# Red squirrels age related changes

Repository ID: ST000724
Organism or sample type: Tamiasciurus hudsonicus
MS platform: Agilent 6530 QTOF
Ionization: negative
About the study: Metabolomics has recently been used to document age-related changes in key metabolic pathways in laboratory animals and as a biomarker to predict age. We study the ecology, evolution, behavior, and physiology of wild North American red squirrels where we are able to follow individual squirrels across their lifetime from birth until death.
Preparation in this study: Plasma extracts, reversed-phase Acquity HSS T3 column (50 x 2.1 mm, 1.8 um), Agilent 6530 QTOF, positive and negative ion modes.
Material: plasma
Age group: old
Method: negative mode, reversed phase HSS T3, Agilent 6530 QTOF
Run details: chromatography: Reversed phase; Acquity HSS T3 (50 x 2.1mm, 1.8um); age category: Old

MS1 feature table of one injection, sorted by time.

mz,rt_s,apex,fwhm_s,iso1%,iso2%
132.866,10,1.3e3,5,-,-
146.939,26,1.6e3,7,-,-
164.929,27,1.4e3,7,-,-
257.819,30,4.4e3,3,-,-
197.806,30,3.6e3,2,-,-
195.810,30,2.8e3,2,-,-
259.817,30,1.5e3,3,-,-
148.949,30,6.7e3,3,15,49
164.836,30,3.3e3,3,-,-
288.935,30,1.4e3,3,-,-
272.959,31,4.4e3,3,-,-
218.935,31,1.5e3,3,-,-
274.957,31,1.5e3,2,-,-
273.959,31,1.5e3,2,-,-
114.989,31,3.2e3,6,-,-
216.936,31,3.0e3,3,-,-
242.943,31,2.0e3,2,-,-
145.097,31,1.6e3,2,-,-
430.928,32,6.4e3,2,-,-
498.915,32,6.4e3,2,26,-
566.903,32,6.4e3,2,22,-
634.891,32,5.5e3,2,-,-
199.069,32,5.3e3,5,-,-
102.956,32,5.3e3,2,-,-
281.073,32,2.4e3,4,-,-
131.081,32,1.9e3,5,-,-
378.917,32,1.8e3,2,-,-
674.982,32,5.9e3,3,-,-
606.995,32,5.8e3,2,-,-
742.970,32,4.6e3,3,-,-
539.006,32,4.4e3,2,-,-
471.020,32,4.4e3,2,-,-
714.845,32,4.1e3,2,-,-
403.032,32,3.8e3,2,-,-
335.045,32,3.8e3,2,-,-
621.010,32,3.7e3,2,-,-
702.878,32,3.7e3,2,-,-
417.048,32,3.4e3,2,-,-
349.060,32,3.0e3,2,-,-
485.035,32,2.8e3,2,-,-
267.058,32,2.7e3,3,-,-
562.896,32,2.0e3,2,-,-
494.913,32,1.7e3,2,-,-
582.878,32,1.6e3,2,-,-
332.921,33,6.2e3,3,-,-
590.903,33,4.7e3,3,-,-
688.997,33,3.8e3,2,-,-
264.934,33,4.0e3,3,-,-
128.960,34,1.7e3,3,-,-
290.856,35,9.1e3,2,-,-
482.792,35,8.1e3,2,-,-
472.764,35,7.7e3,2,-,-
412.807,35,6.5e3,2,-,-
530.722,35,6.5e3,2,-,-
540.750,35,6.4e3,2,-,-
600.707,35,5.6e3,2,-,-
474.761,35,5.1e3,2,-,-
416.801,35,4.3e3,2,-,-
538.750,35,4.0e3,2,-,-
358.843,35,3.9e3,2,-,-
232.897,35,2.6e3,2,-,-
556.733,35,2.2e3,5,-,-
344.820,35,8.7e3,2,-,-
160.915,35,7.2e3,2,-,-
462.735,35,7.0e3,2,-,-
590.677,35,6.4e3,2,-,-
162.912,35,5.9e3,2,-,-
404.776,35,5.4e3,2,-,-
348.814,35,5.3e3,2,-,-
96.922,35,5.1e3,2,-,-
464.731,35,5.1e3,2,-,-
532.719,35,4.6e3,2,-,-
222.869,35,4.2e3,2,-,-
272.752,37,8.1e3,3,-,-
794.411,37,8.0e3,2,-,-
500.601,37,7.8e3,3,-,-
504.596,37,7.8e3,3,-,-
154.839,37,7.6e3,4,-,-
558.564,37,7.4e3,3,-,-
564.555,37,4.6e3,3,-,-
262.936,37,4.2e3,3,-,-
494.777,37,4.0e3,2,-,-
436.816,37,3.9e3,2,-,-
318.897,37,3.7e3,3,-,-
284.733,37,3.7e3,4,-,-
440.643,37,3.6e3,3,-,-
320.894,37,3.4e3,3,-,-
119.908,37,3.3e3,2,-,-
448.631,37,3.0e3,3,-,-
506.594,37,2.9e3,3,-,-
496.774,37,2.9e3,2,-,-
460.612,37,2.9e3,3,-,-
498.604,37,2.6e3,3,-,-
286.729,37,2.6e3,4,-,-
123.968,37,2.4e3,3,-,-
668.663,37,2.2e3,3,-,-
610.699,37,2.1e3,3,-,-
728.622,37,2.0e3,3,-,-
402.651,37,1.9e3,3,-,-
520.572,37,1.9e3,3,-,-
376.858,37,1.5e3,3,-,-
121.905,37,1.4e3,2,-,-
386.676,38,8.6e3,3,-,-
164.998,38,8.3e3,4,-,-
324.722,38,7.3e3,3,-,-
258.940,38,7.1e3,4,-,-
367.066,38,7.1e3,3,-,-
330.712,38,5.1e3,4,-,-
354.111,38,4.3e3,3,-,-
382.681,38,4.1e3,3,-,-
292.029,38,3.7e3,3,-,-
619.688,38,2.5e3,3,-,-
80.882,38,1.9e3,4,-,-
344.690,38,1.6e3,3,-,-
390.670,38,1.4e3,3,-,-
203.969,38,1.4e3,3,-,-
210.022,39,9.0e3,3,-,-
152.007,39,6.0e3,3,-,-
232.004,39,5.7e3,4,-,-
501.764,39,4.1e3,3,-,-
503.764,39,3.5e3,3,-,-
349.920,39,3.3e3,3,-,-
291.960,39,2.7e3,3,-,-
407.883,39,2.2e3,3,-,-
563.723,39,2.2e3,3,-,-
226.774,39,1.8e3,4,-,-
349.988,39,1.7e3,3,-,-
163.990,39,1.7e3,5,-,-
224.778,39,1.5e3,3,-,-
407.945,39,1.5e3,4,-,-
126.865,39,5.4e3,3,-,-
148.019,39,5.3e3,4,-,-
308.875,39,4.6e3,2,-,-
306.926,39,2.2e3,3,-,-
108.864,39,1.7e3,4,-,-
110.861,39,1.5e3,4,-,-
194.953,40,7.8e3,2,-,-
128.980,40,6.5e3,4,-,-
74.975,40,4.3e3,2,-,-
88.005,40,3.6e3,2,-,-
173.051,40,8.8e3,2,-,-
159.035,40,2.3e3,8,-,-
226.019,40,2.1e3,3,-,-
160.061,42,8.2e3,2,-,-
315.092,42,6.2e3,2,-,-
201.990,42,3.7e3,4,-,-
273.071,42,3.0e3,10,-,-
169.015,42,2.2e3,6,-,-
118.051,42,1.5e3,6,-,-
266.804,42,7.3e3,3,-,-
210.842,42,6.9e3,4,-,-
270.798,42,6.0e3,4,-,-
208.845,42,6.0e3,4,-,-
242.054,42,5.3e3,3,-,-
326.759,42,3.7e3,4,-,-
212.840,42,3.7e3,4,-,-
154.880,42,3.6e3,4,-,-
127.037,42,3.4e3,4,-,-
258.984,42,3.4e3,2,-,-
328.757,42,2.9e3,4,-,-
205.069,42,2.7e3,5,-,-
154.059,42,2.2e3,2,-,-
324.764,42,1.9e3,4,-,-
152.047,42,1.6e3,4,-,-
74.026,42,1.4e3,4,-,-
241.047,42,1.4e3,5,-,-
330.755,42,1.4e3,4,-,-
386.715,42,1.4e3,5,-,-
116.034,43,8.1e3,4,-,-
61.989,43,7.7e3,4,-,-
116.071,43,6.3e3,9,-,-
140.996,43,5.4e3,3,-,-
267.071,43,4.9e3,4,-,-
400.832,43,3.3e3,3,-,-
338.107,43,2.7e3,4,-,-
57.036,43,2.5e3,4,-,-
96.921,43,1.7e3,8,-,-
288.117,43,1.4e3,4,-,-
158.045,43,5.9e3,4,-,-
201.802,43,5.6e3,5,-,-
62.992,43,5.3e3,4,-,-
126.905,43,4.8e3,4,-,-
116.000,43,3.8e3,3,-,-
982.991,43,2.6e3,7,-,-
193.815,43,2.6e3,5,-,-
306.059,43,2.3e3,6,-,-
174.040,44,8.2e3,4,-,-
281.037,44,7.7e3,6,-,-
402.989,44,4.2e3,3,-,-
381.012,44,4.1e3,4,-,-
286.938,44,3.8e3,6,-,-
328.919,45,7.0e3,3,-,-
111.010,45,6.3e3,4,-,-
427.011,45,6.0e3,3,-,-
332.950,45,5.4e3,3,-,-
330.916,45,4.2e3,4,-,-
347.023,45,3.5e3,3,-,-
193.068,45,3.2e3,4,-,-
388.875,45,3.2e3,4,-,-
386.878,45,3.0e3,3,-,-
